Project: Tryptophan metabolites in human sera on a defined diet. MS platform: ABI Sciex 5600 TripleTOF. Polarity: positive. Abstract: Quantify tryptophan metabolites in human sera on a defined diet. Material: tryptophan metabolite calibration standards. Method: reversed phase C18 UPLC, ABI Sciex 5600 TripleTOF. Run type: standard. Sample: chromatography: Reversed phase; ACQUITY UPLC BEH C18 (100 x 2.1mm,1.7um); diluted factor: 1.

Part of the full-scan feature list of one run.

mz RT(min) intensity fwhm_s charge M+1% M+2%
241.132 17.33 1.5e2 21 - - -
281.203 17.33 1.2e2 28 - - -
54.037 17.33 1.0e2 28 - - -
61.052 17.33 6.2e1 14 - - -
309.205 17.37 2.0e2 16 - - -
253.210 17.37 1.8e2 16 - - -
137.072 17.37 1.3e2 23 - - -
213.208 17.37 1.0e2 25 - - -
221.213 17.37 1.0e2 18 - - -
148.103 17.37 9.6e1 37 - - -
186.241 17.37 8.2e1 16 - - -
123.058 17.37 7.9e1 23 - - -
313.202 17.37 7.7e1 21 - - -
351.224 17.40 8.8e1 39 - - -
227.226 17.40 8.7e1 48 - - -
243.155 17.44 1.6e2 14 - - -
211.135 17.44 1.1e2 48 - - -
185.006 17.44 8.7e1 18 - - -
152.133 17.44 5.7e1 16 - - -
489.426 17.48 2.0e2 14 - - -
226.207 17.48 1.9e2 133 - - -
275.196 17.48 1.9e2 32 - - -
367.219 17.48 1.5e2 37 - - -
331.251 17.48 1.3e2 44 - - -
215.116 17.48 1.1e2 18 - - -
179.091 17.48 9.2e1 14 - - -
269.278 17.48 8.4e1 39 - - -
229.169 17.48 7.9e1 21 - - -
279.154 17.48 7.8e1 30 - - -
224.095 17.48 7.3e1 18 - - -
311.186 17.56 1.7e2 34 - - -
295.185 17.56 1.7e2 18 - - -
282.313 17.56 1.6e2 11 - - -
74.065 17.56 1.2e2 32 - - -
307.190 17.56 1.2e2 25 - - -
125.118 17.56 1.1e2 25 - - -
242.146 17.56 1.0e2 28 - - -
138.141 17.56 9.6e1 46 - - -
165.109 17.56 9.3e1 28 - - -
80.951 17.56 8.5e1 25 - - -
123.128 17.56 6.9e1 23 - - -
101.068 17.56 6.8e1 11 - - -
220.137 17.60 2.3e2 25 - - -
157.100 17.60 2.2e2 16 - - -
273.200 17.60 2.2e2 32 - - -
181.105 17.60 2.1e2 46 - - -
393.258 17.60 2.1e2 25 - - -
201.096 17.60 2.1e2 9 - - -
234.119 17.60 2.1e2 37 - - -
178.179 17.60 2.0e2 25 - - -
123.093 17.60 2.0e2 16 - - -
295.189 17.60 1.9e2 44 - - -
153.072 17.60 1.8e2 9 - - -
193.144 17.60 1.8e2 25 - - -
389.315 17.60 1.7e2 12 - - -
385.231 17.60 1.5e2 28 - - -
156.135 17.60 1.4e2 18 - - -
196.127 17.60 1.4e2 14 - - -
265.140 17.60 1.4e2 21 - - -
266.207 17.60 1.4e2 18 - - -
204.162 17.60 1.3e2 32 - - -
127.124 17.60 1.3e2 21 - - -
129.065 17.60 1.2e2 23 - - -
128.971 17.60 1.2e2 11 - - -
121.112 17.60 1.2e2 21 - - -
197.104 17.60 1.2e2 51 - - -
153.107 17.60 1.2e2 16 - - -
102.100 17.60 1.1e2 37 - - -
171.166 17.60 1.1e2 39 - - -
193.106 17.60 9.7e1 37 - - -
239.155 17.60 8.6e1 25 - - -
111.127 17.60 8.4e1 28 - - -
116.153 17.60 7.6e1 21 - - -
111.054 17.60 7.4e1 14 - - -
87.943 17.60 6.6e1 16 - - -
122.072 17.60 5.9e1 9 - - -
130.172 17.60 5.7e1 14 - - -
271.149 17.63 1.3e2 21 - - -
267.155 17.63 1.3e2 51 - - -
293.170 17.63 1.2e2 18 - - -
255.150 17.63 1.1e2 25 - - -
85.002 17.63 1.0e2 37 - - -
337.201 17.63 1.0e2 39 - - -
95.093 17.63 1.0e2 28 - - -
144.997 17.63 9.0e1 37 - - -
199.191 17.63 8.5e1 53 - - -
52.009 17.63 7.8e1 21 - - -
277.175 17.63 7.6e1 28 - - -
111.090 17.63 6.7e1 44 - - -
178.143 17.63 5.6e1 25 - - -
93.078 17.63 5.4e1 18 - - -
54.037 17.71 9.0e1 14 - - -
327.183 17.75 1.2e2 9 - - -
353.312 17.79 1.5e2 18 - - -
197.138 17.79 1.1e2 62 - - -
447.403 17.79 8.9e1 28 - - -
277.209 17.79 8.1e1 21 - - -
144.116 17.79 6.2e1 25 - - -
245.127 17.86 9.6e1 23 - - -
112.059 17.86 6.0e1 18 - - -
338.385 17.94 2.3e2 28 - - -
371.275 17.94 2.2e2 18 - - -
270.313 17.94 1.7e2 14 - - -
94.073 17.94 1.4e2 14 - - -
70.996 17.94 1.4e2 16 - - -
158.170 17.94 1.3e2 32 - - -
53.847 17.94 1.2e2 21 - - -
57.056 17.94 1.2e2 14 - - -
241.135 17.94 1.2e2 30 - - -
351.222 17.94 1.1e2 41 - - -
201.098 17.94 1.1e2 11 - - -
79.027 17.94 9.1e1 30 - - -
97.073 17.94 8.6e1 23 - - -
110.018 17.94 8.6e1 23 - - -
100.084 17.94 7.8e1 14 - - -
167.124 17.94 7.3e1 46 - - -
135.057 17.94 7.3e1 34 - - -
66.038 17.94 7.1e1 28 - - -
223.089 17.94 6.5e1 34 - - -
110.070 17.94 6.2e1 25 - - -
359.360 17.94 6.2e1 32 - - -
79.005 17.94 6.1e1 18 - - -
81.527 17.94 6.0e1 23 - - -
116.154 17.94 5.8e1 21 - - -
81.076 17.94 5.8e1 9 - - -
126.067 17.94 5.8e1 30 - - -
139.054 17.94 5.6e1 25 - - -
64.009 17.94 5.4e1 16 - - -
135.939 17.94 5.0e1 34 - - -
67.046 17.94 5.0e1 44 - - -
161.113 17.94 4.9e1 44 - - -
395.379 17.98 2.3e2 14 - - -
220.137 17.98 2.3e2 12 - - -
381.239 17.98 2.2e2 14 - - -
139.126 17.98 2.2e2 18 - - -
145.969 17.98 2.1e2 11 - - -
164.161 17.98 2.0e2 11 - - -
323.186 17.98 2.0e2 7 - - -
115.104 17.98 1.9e2 18 - - -
140.002 17.98 1.9e2 16 - - -
279.128 17.98 1.9e2 18 - - -
109.111 17.98 1.9e2 18 - - -
130.979 17.98 1.8e2 23 - - -
351.347 17.98 1.8e2 14 - - -
193.181 17.98 1.7e2 14 - - -
293.173 17.98 1.7e2 16 - - -
221.179 17.98 1.7e2 16 - - -
103.965 17.98 1.7e2 14 - - -
285.166 17.98 1.7e2 9 - - -
179.126 17.98 1.7e2 11 - - -
101.973 17.98 1.6e2 21 - - -
237.175 17.98 1.6e2 28 - - -
277.176 17.98 1.6e2 9 - - -
168.091 17.98 1.6e2 11 - - -
197.099 17.98 1.5e2 28 - - -
91.061 17.98 1.5e2 23 - - -
141.997 17.98 1.5e2 11 - - -
113.045 17.98 1.5e2 14 - - -
327.183 17.98 1.5e2 9 - - -
233.107 17.98 1.5e2 21 - - -
91.513 17.98 1.4e2 16 - - -
194.139 17.98 1.4e2 18 - - -
209.140 17.98 1.4e2 16 - - -
102.963 17.98 1.4e2 9 - - -
240.226 17.98 1.3e2 9 - - -
141.009 17.98 1.3e2 14 - - -
368.351 17.98 1.3e2 9 - - -
207.159 17.98 1.2e2 9 - - -
102.136 17.98 1.2e2 11 - - -
184.122 17.98 1.2e2 18 - - -
309.243 17.98 1.2e2 28 - - -
219.130 17.98 1.1e2 7 - - -
139.090 17.98 1.1e2 28 - - -
163.094 17.98 1.1e2 11 - - -
132.078 17.98 1.1e2 21 - - -
443.391 17.98 1.1e2 16 - - -
145.137 17.98 1.1e2 18 - - -
105.963 17.98 1.1e2 11 - - -
112.965 17.98 1.1e2 18 - - -
151.091 17.98 1.1e2 23 - - -
249.213 17.98 1.1e2 30 - - -
327.217 17.98 1.0e2 55 - - -
80.952 17.98 1.0e2 11 - - -
125.998 17.98 1.0e2 16 - - -
113.070 17.98 1.0e2 16 - - -
98.069 17.98 1.0e2 16 - - -
165.107 17.98 9.9e1 21 - - -
129.081 17.98 9.8e1 11 - - -
288.958 17.98 9.8e1 18 - - -
171.082 17.98 9.4e1 7 - - -
166.008 17.98 9.3e1 16 - - -
253.171 17.98 9.2e1 7 - - -
141.973 17.98 9.2e1 18 - - -
207.096 17.98 9.0e1 21 - - -
227.155 17.98 8.7e1 25 - - -
155.123 17.98 8.4e1 37 - - -
161.029 17.98 7.9e1 46 - - -
148.099 17.98 7.0e1 28 - - -
104.080 17.98 6.9e1 25 - - -
120.091 17.98 6.8e1 32 - - -
